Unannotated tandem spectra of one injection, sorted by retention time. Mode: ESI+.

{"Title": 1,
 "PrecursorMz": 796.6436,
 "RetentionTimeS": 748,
 "masses": [318.371,486.549,794.907,502.538,793.963,519.567,794.815,277.320,387.448,409.443],
 "heights": [100.0,92.9,81.4,68.1,67.3,66.3,62.8,61.0,58.4,56.6]}

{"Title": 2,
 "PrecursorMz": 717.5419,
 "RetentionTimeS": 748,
 "masses": [715.850,648.782,318.366,715.814,319.377,146.177,159.025,713.822,420.486,683.846],
 "heights": [100.0,55.1,39.4,35.8,34.3,32.7,30.7,30.3,29.5,28.7]}

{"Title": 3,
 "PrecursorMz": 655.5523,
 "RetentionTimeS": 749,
 "masses": [582.686,330.376,360.433,583.687,358.418,332.389,331.379,361.435,590.716,459.541],
 "heights": [100.0,77.4,54.0,48.9,26.7,19.1,17.8,12.9,12.5,12.4]}

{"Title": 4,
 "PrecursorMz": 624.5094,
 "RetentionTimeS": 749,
 "masses": [622.735,318.369,329.379,604.751,182.150,430.486,621.743,336.393,621.677,530.641],
 "heights": [100.0,80.6,58.6,50.3,40.3,37.2,36.1,35.6,33.5,31.4]}

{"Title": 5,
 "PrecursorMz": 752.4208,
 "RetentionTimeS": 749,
 "masses": [709.668,711.668,710.669,712.673,750.833,318.369,693.636,695.631,749.876,694.625],
 "heights": [100.0,87.4,58.3,34.5,27.9,12.7,10.1,9.3,8.4,7.9]}

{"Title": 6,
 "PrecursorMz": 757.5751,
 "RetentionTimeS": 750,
 "masses": [712.678,754.918,755.910,755.861,336.375,686.828,687.807,336.388,446.547,713.677],
 "heights": [100.0,69.0,47.5,37.7,34.8,27.8,26.4,24.6,21.2,21.2]}

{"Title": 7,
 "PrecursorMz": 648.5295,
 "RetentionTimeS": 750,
 "masses": [318.371,336.390,645.769,319.373,337.395,644.770,646.782,212.051,320.390,448.083],
 "heights": [100.0,70.3,41.0,25.2,24.3,14.7,14.7,11.0,10.9,9.3]}

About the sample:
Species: Cyanobacteria
Acquired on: maXis
Study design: A collection of cyanobacterial samples (plate 31) analysed by LC-MS/MS on a maXis instrument for GNPS molecular networking. Runs are fractions or extracts of different cyanobacterial strains, with no designed comparison between conditions.
Method: maXis instrument
Dataset: Cyanobacterial collection Plate31
Repository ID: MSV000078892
